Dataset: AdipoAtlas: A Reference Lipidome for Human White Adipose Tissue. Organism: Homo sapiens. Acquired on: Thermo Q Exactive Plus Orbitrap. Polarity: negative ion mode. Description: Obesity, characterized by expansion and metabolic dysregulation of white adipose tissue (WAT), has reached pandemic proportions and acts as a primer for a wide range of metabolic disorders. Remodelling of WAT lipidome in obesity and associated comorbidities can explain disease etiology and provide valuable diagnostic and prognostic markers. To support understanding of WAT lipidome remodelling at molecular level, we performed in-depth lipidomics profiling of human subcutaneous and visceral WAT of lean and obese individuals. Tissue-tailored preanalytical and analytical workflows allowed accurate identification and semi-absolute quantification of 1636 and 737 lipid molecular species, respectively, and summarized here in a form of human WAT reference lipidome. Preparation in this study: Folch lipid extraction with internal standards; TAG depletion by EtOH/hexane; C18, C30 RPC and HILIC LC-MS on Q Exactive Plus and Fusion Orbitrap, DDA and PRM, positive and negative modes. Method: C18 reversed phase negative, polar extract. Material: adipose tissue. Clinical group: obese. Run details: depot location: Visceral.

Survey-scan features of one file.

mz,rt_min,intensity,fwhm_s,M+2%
321.890,0.66,4.2e4,18,-
258.916,0.66,4.3e5,21,-
278.902,0.66,8.0e4,22,-
456.788,0.66,4.9e4,15,-
232.764,0.67,7.0e5,19,-
150.983,0.67,3.0e5,21,-
198.803,0.67,6.4e4,13,-
112.999,0.67,6.2e4,26,-
488.807,0.67,5.2e4,17,-
464.801,0.67,4.4e4,14,-
320.886,0.68,6.3e5,21,-
540.821,0.69,1.3e5,18,-
406.846,0.69,4.8e4,20,-
670.779,0.70,4.7e4,14,-
608.809,0.71,4.9e4,12,-
388.874,0.72,2.3e5,17,-
375.843,0.72,5.8e4,19,-
332.660,0.72,5.4e4,17,-
148.939,0.72,4.1e4,3,-
524.775,0.73,6.3e4,16,-
474.833,0.73,5.9e4,18,-
294.880,0.73,5.0e4,18,-
456.861,0.74,1.3e5,16,-
322.887,0.74,4.2e4,16,-
310.857,0.75,1.0e5,17,-
225.897,0.77,2.7e5,21,-
215.868,0.77,1.8e5,17,-
239.949,0.77,5.0e4,18,-
127.870,0.78,5.4e4,17,-
160.976,0.78,4.2e4,21,-
176.962,0.79,5.5e4,17,-
524.848,0.79,7.0e4,15,-
378.845,0.79,4.2e4,13,-
217.865,0.80,1.2e5,17,-
197.902,0.80,1.2e5,19,-
146.961,0.81,1.3e5,22,-
443.831,0.81,5.3e4,17,-
164.927,0.82,8.6e4,13,-
178.949,0.82,4.9e4,19,-
288.936,0.82,4.5e4,13,-
112.985,0.83,7.4e5,17,-
192.929,0.83,1.3e5,8,-
191.946,0.83,5.2e4,12,-
187.861,0.84,1.2e5,18,-
304.914,0.84,1.0e5,15,-
189.858,0.84,8.2e4,17,-
134.866,0.85,3.5e5,3,-
256.955,0.85,4.5e5,5,-
228.960,0.85,1.7e5,5,-
239.903,0.85,1.3e5,5,-
229.874,0.85,9.5e4,5,-
210.949,0.85,8.0e4,5,-
240.911,0.85,6.6e4,4,-
340.835,0.85,6.6e4,5,-
288.927,0.85,4.8e4,4,-
272.883,0.85,4.3e4,3,-
242.943,0.86,2.9e5,14,-
172.958,0.86,2.3e5,5,-
232.924,0.86,7.9e4,4,-
219.845,0.86,4.6e4,4,-
218.963,0.86,4.2e4,5,-
326.903,0.87,5.3e5,30,-
310.931,0.87,1.8e5,11,-
226.966,0.87,7.9e4,20,-
592.836,0.87,4.6e4,11,-
394.890,0.88,9.2e5,3,10
162.839,0.88,4.9e5,4,-
170.871,0.88,4.3e5,21,-
384.862,0.88,3.5e5,3,-
172.868,0.88,2.8e5,21,-
462.878,0.88,2.5e5,3,-
128.878,0.88,2.3e5,17,-
316.874,0.88,1.9e5,3,-
378.918,0.88,1.8e5,3,-
530.865,0.88,1.7e5,3,-
164.836,0.88,1.5e5,4,-
598.853,0.88,1.3e5,2,-
514.893,0.88,1.2e5,2,-
386.858,0.88,1.1e5,3,-
446.906,0.88,1.1e5,2,-
248.887,0.88,9.7e4,16,-
125.873,0.88,9.2e4,17,-
582.880,0.88,9.2e4,2,-
452.849,0.88,8.2e4,3,-
520.836,0.88,7.3e4,2,-
588.824,0.88,7.0e4,2,-
392.895,0.88,6.4e4,3,-
318.871,0.88,5.8e4,3,-
374.833,0.88,5.4e4,2,-
411.881,0.88,5.1e4,3,-
650.868,0.88,4.9e4,2,-
207.837,0.88,4.7e4,5,-
368.889,0.88,4.5e4,3,-
160.842,0.89,4.8e5,4,-
126.881,0.89,3.5e5,18,-
167.871,0.89,6.6e4,3,-
205.839,0.89,6.0e4,4,-
656.811,0.89,4.9e4,3,-
734.828,0.89,4.8e4,2,-
174.865,0.89,4.5e4,9,-
169.868,0.89,4.1e4,3,-
138.860,0.90,1.8e5,15,-
778.815,0.92,5.9e4,8,-
109.006,0.92,5.5e5,3,-
114.990,0.92,3.1e5,3,-
136.863,0.93,1.0e6,14,-
180.813,0.93,1.1e5,10,-
744.821,0.93,4.1e4,5,-
178.815,0.94,4.1e5,11,-
953.797,0.94,5.8e4,7,-
136.862,0.95,3.2e5,13,-
774.799,0.95,1.2e5,6,-
986.792,0.95,1.2e5,10,-
1054.780,0.95,1.0e5,8,-
124.991,0.95,9.1e4,5,-
741.862,0.95,5.4e4,8,-
110.976,0.95,4.9e4,4,-
1044.750,0.95,4.5e4,10,-
180.033,0.95,4.3e4,3,-
832.757,0.95,4.3e4,3,-
234.927,0.95,4.2e4,4,-
364.877,0.96,8.8e5,4,-
500.852,0.96,8.4e5,4,63
156.963,0.96,8.4e5,6,-
228.903,0.96,8.2e5,4,-
714.843,0.96,8.1e5,6,26
119.947,0.96,6.8e5,5,-
146.966,0.96,3.6e5,6,-
638.824,0.96,3.4e5,4,-
176.817,0.96,3.1e5,11,-
286.861,0.96,2.5e5,4,-
288.858,0.96,2.2e5,3,-
224.803,0.96,2.1e5,6,-
354.849,0.96,1.6e5,4,-
424.833,0.96,1.5e5,3,-
595.859,0.96,1.5e5,4,-
490.823,0.96,1.4e5,4,-
422.836,0.96,1.3e5,4,-
356.846,0.96,1.2e5,4,-
673.874,0.96,1.2e5,4,-
840.789,0.96,1.1e5,7,76
162.912,0.96,1.0e5,4,-
748.837,0.96,1.0e5,4,-
821.836,0.96,9.6e4,10,-
821.854,0.96,9.2e4,8,-
103.976,0.96,9.2e4,5,-
626.798,0.96,9.1e4,6,-
368.871,0.96,8.6e4,4,-
696.782,0.96,8.4e4,4,-
816.824,0.96,8.4e4,9,-
387.114,0.96,8.3e4,7,-
764.770,0.96,7.7e4,5,-
158.959,0.96,7.6e4,6,-
197.990,0.96,7.5e4,4,-
290.855,0.96,7.3e4,4,-
920.802,0.96,6.4e4,4,-
390.880,0.96,6.3e4,5,-
140.968,0.96,6.2e4,5,-
224.038,0.96,6.1e4,5,-
1122.766,0.96,6.0e4,11,-
914.789,0.96,5.9e4,2,-
885.810,0.96,5.8e4,7,-
856.832,0.96,5.6e4,8,-
214.048,0.96,4.3e4,10,-
646.856,0.97,1.1e6,5,35
432.865,0.97,7.4e5,4,66
333.938,0.97,7.3e5,5,-
568.840,0.97,5.6e5,4,76
197.963,0.97,5.4e5,6,-
230.900,0.97,5.2e5,4,-
366.874,0.97,4.9e5,4,-
636.827,0.97,4.8e5,3,-
265.950,0.97,4.7e5,5,-
469.912,0.97,4.4e5,4,-
782.831,0.97,4.4e5,5,34
850.818,0.97,3.5e5,4,20
323.909,0.97,3.0e5,4,-
121.944,0.97,3.0e5,4,-
704.814,0.97,2.8e5,5,-
391.896,0.97,2.1e5,4,-
267.073,0.97,1.9e5,11,-
706.811,0.97,1.8e5,5,-
527.871,0.97,1.7e5,4,-
560.808,0.97,1.6e5,4,-
772.802,0.97,1.6e5,7,-
312.968,0.97,1.5e5,6,-
300.884,0.97,1.5e5,4,-
492.821,0.97,1.3e5,4,-
558.811,0.97,1.3e5,4,-
160.915,0.97,1.3e5,3,-
628.795,0.97,1.2e5,3,-
198.049,0.97,1.2e5,6,-
753.851,0.97,1.1e5,10,-
218.874,0.97,1.1e5,4,-
139.007,0.97,1.0e5,11,-
220.871,0.97,1.0e5,4,-
148.904,0.97,1.0e5,4,-
908.776,0.97,9.7e4,7,66
313.880,0.97,9.0e4,4,-
976.764,0.97,8.9e4,6,-
504.846,0.97,8.9e4,4,-
393.893,0.97,8.7e4,4,-
248.054,0.97,8.4e4,6,-
526.855,0.97,8.1e4,4,-
436.859,0.97,8.0e4,4,-
978.761,0.97,7.5e4,2,-
213.964,0.97,6.6e4,9,-
315.877,0.97,6.5e4,3,-
680.849,0.97,6.4e4,9,-
947.784,0.97,5.9e4,3,-
572.834,0.97,5.8e4,3,-
830.760,0.97,4.8e4,5,-
215.033,0.97,4.4e4,5,-
724.872,0.98,9.0e5,9,-
401.925,0.98,5.6e5,4,-
792.859,0.98,5.0e5,11,-
172.941,0.98,4.4e5,5,-
537.900,0.98,4.3e5,4,-
860.847,0.98,3.0e5,11,-
111.020,0.98,3.0e5,3,-
198.075,0.98,2.2e5,9,-
605.887,0.98,2.2e5,5,-
163.087,0.98,2.1e5,7,-
126.905,0.98,1.9e5,6,-
243.062,0.98,1.9e5,11,-
459.884,0.98,1.8e5,5,-
468.896,0.98,1.8e5,8,-
255.922,0.98,1.7e5,4,-
157.872,0.98,1.6e5,6,-
380.955,0.98,1.4e5,4,-
787.845,0.98,1.4e5,9,-
157.871,0.98,1.3e5,4,-
148.044,0.98,1.1e5,9,-
325.906,0.98,1.1e5,5,-
124.007,0.98,1.1e5,7,-
188.935,0.98,1.1e5,6,-
749.836,0.98,9.5e4,6,-
594.843,0.98,9.2e4,3,-
232.897,0.98,8.8e4,4,-
226.801,0.98,8.4e4,7,-
143.035,0.98,8.2e4,11,-
146.906,0.98,8.1e4,5,-
894.840,0.98,8.0e4,8,-
663.846,0.98,7.9e4,3,-
461.881,0.98,7.8e4,3,-
257.919,0.98,7.6e4,5,-
174.898,0.98,7.4e4,8,-
685.864,0.98,7.3e4,8,-
145.062,0.98,7.2e4,9,-
322.893,0.98,7.0e4,4,-
879.797,0.98,6.5e4,4,-
260.977,0.98,6.4e4,4,-
470.024,0.98,6.4e4,4,-
220.907,0.98,6.4e4,5,-
225.061,0.98,6.4e4,10,-
182.009,0.98,6.1e4,7,-
159.869,0.98,6.0e4,8,-
182.810,0.98,6.0e4,8,-
436.021,0.98,5.9e4,3,-
403.048,0.98,5.9e4,7,-
102.958,0.98,5.5e4,4,-
165.075,0.98,5.5e4,5,-
310.920,0.98,5.1e4,4,-
504.009,0.98,5.1e4,4,-
152.083,0.98,4.9e4,9,-
172.023,0.98,4.6e4,7,-
213.049,0.98,4.1e4,6,-
1258.740,0.98,4.1e4,6,-
176.993,0.98,5.0e5,7,-
151.026,0.98,4.7e5,11,-
155.874,0.98,4.3e5,9,-
271.006,0.98,2.1e5,6,-
128.035,0.98,2.0e5,11,-
536.884,0.98,1.9e5,5,-
332.922,0.98,1.4e5,7,-
335.061,0.98,1.3e5,6,-
216.031,0.98,1.1e5,6,-
400.909,0.98,1.1e5,8,-
448.943,0.98,9.7e4,5,-
132.049,0.98,9.6e4,7,-
264.934,0.98,9.0e4,6,-
197.043,0.98,8.9e4,10,-
817.823,0.98,8.6e4,6,-
186.929,0.98,8.4e4,9,-
166.964,0.98,7.4e4,6,-
529.868,0.98,6.7e4,2,-
516.930,0.98,6.5e4,6,-
777.816,0.98,6.2e4,4,-
134.047,0.98,5.9e4,9,-
681.848,0.98,4.9e4,8,-
154.996,0.98,4.8e4,3,-
498.338,0.98,4.8e4,11,-
127.003,0.98,4.5e4,5,-
196.028,0.98,4.3e4,6,-
1190.753,0.98,4.2e4,10,-
232.059,0.99,3.0e5,6,-
203.018,0.99,2.5e5,10,-
226.995,0.99,1.7e5,9,-
996.821,0.99,1.3e5,10,-
604.871,0.99,1.3e5,8,-
855.832,0.99,1.1e5,10,-
244.981,0.99,1.1e5,6,-
295.139,0.99,9.8e4,5,-
362.941,0.99,9.5e4,5,-
300.046,0.99,9.4e4,7,-
368.034,0.99,9.0e4,5,-
889.826,0.99,8.0e4,8,-
211.018,0.99,7.7e4,9,-
350.945,0.99,7.3e4,7,-
179.056,0.99,6.6e4,9,-
311.050,0.99,5.3e4,6,-
988.790,0.99,5.1e4,7,-
116.071,0.99,4.3e4,9,-
438.075,0.99,4.1e4,5,-
111.020,1.00,4.1e5,10,-
204.124,1.00,2.3e5,14,-
928.834,1.00,1.8e5,11,-
918.805,1.00,1.8e5,9,-
157.872,1.00,1.6e5,5,-
487.305,1.00,1.3e5,12,-
195.066,1.00,9.8e4,4,-
163.061,1.00,9.4e4,11,-
180.066,1.00,9.4e4,11,-
196.022,1.00,7.8e4,8,-
232.929,1.00,7.4e4,12,-
141.894,1.00,7.2e4,10,-
884.811,1.00,7.1e4,9,-
446.092,1.00,7.0e4,8,-
957.812,1.00,6.8e4,9,-
991.806,1.00,6.8e4,9,-
219.013,1.00,6.6e4,10,-
187.022,1.00,6.2e4,8,-
370.088,1.00,5.9e4,7,-
672.859,1.00,5.9e4,8,-
1059.793,1.00,5.7e4,9,-
163.043,1.00,5.6e4,11,-
339.166,1.00,5.5e4,11,-
861.850,1.00,5.3e4,12,-
231.048,1.00,5.2e4,9,-
856.334,1.00,4.8e4,6,-
168.989,1.00,4.6e4,13,-
219.087,1.00,4.6e4,11,-
164.071,1.01,5.5e5,11,-
172.900,1.01,2.9e5,9,-
274.962,1.01,2.4e5,12,-
292.987,1.01,2.1e5,14,-
360.974,1.01,1.9e5,14,-
146.983,1.01,1.2e5,8,-
119.035,1.01,1.2e5,11,-
207.087,1.01,1.1e5,10,-
374.221,1.01,9.9e4,11,-
251.113,1.01,7.8e4,10,-
278.953,1.01,6.7e4,7,-
289.068,1.01,5.6e4,11,-
421.070,1.01,5.4e4,7,-
128.959,1.01,4.8e4,13,-
225.038,1.01,4.5e4,4,-
157.012,1.02,1.0e6,10,-
224.999,1.02,1.3e5,10,-
142.996,1.02,1.1e5,8,-
171.027,1.02,1.1e5,8,-
213.038,1.02,9.5e4,9,-
309.057,1.02,9.0e4,7,-
952.799,1.02,6.0e4,9,-
377.044,1.02,5.3e4,8,-
118.051,1.02,5.3e4,11,-
130.087,1.03,1.8e5,13,-
353.083,1.03,1.3e5,8,-
428.961,1.03,1.3e5,13,-
215.054,1.03,1.2e5,9,-
227.054,1.03,7.4e4,9,-
183.027,1.03,6.7e4,8,-
254.917,1.03,6.3e4,9,-
1132.795,1.03,5.9e4,11,-
286.099,1.03,4.4e4,9,-
283.080,1.03,4.2e4,6,-
826.853,1.04,1.0e5,10,-
174.899,1.04,8.9e4,8,-
923.820,1.04,7.6e4,9,-
138.913,1.04,6.5e4,8,-
962.828,1.04,6.4e4,6,-
210.884,1.04,5.0e4,11,-
489.058,1.04,5.0e4,6,-
176.896,1.04,4.4e4,10,-
758.866,1.04,1.1e5,8,-
1064.809,1.04,9.4e4,10,-
185.043,1.04,7.4e4,12,-
242.080,1.04,5.8e4,10,-
514.324,1.04,5.7e4,12,-
186.038,1.04,5.3e4,10,-
1200.783,1.04,4.3e4,7,-
232.059,1.05,1.9e5,4,-
444.094,1.05,9.1e4,7,-
141.895,1.05,8.8e4,11,-
719.858,1.05,8.2e4,10,-
740.846,1.05,5.5e4,8,-
158.015,1.05,5.4e4,8,-
997.824,1.05,5.0e4,3,-
145.031,1.05,4.6e4,8,-
322.904,1.05,4.1e4,4,-
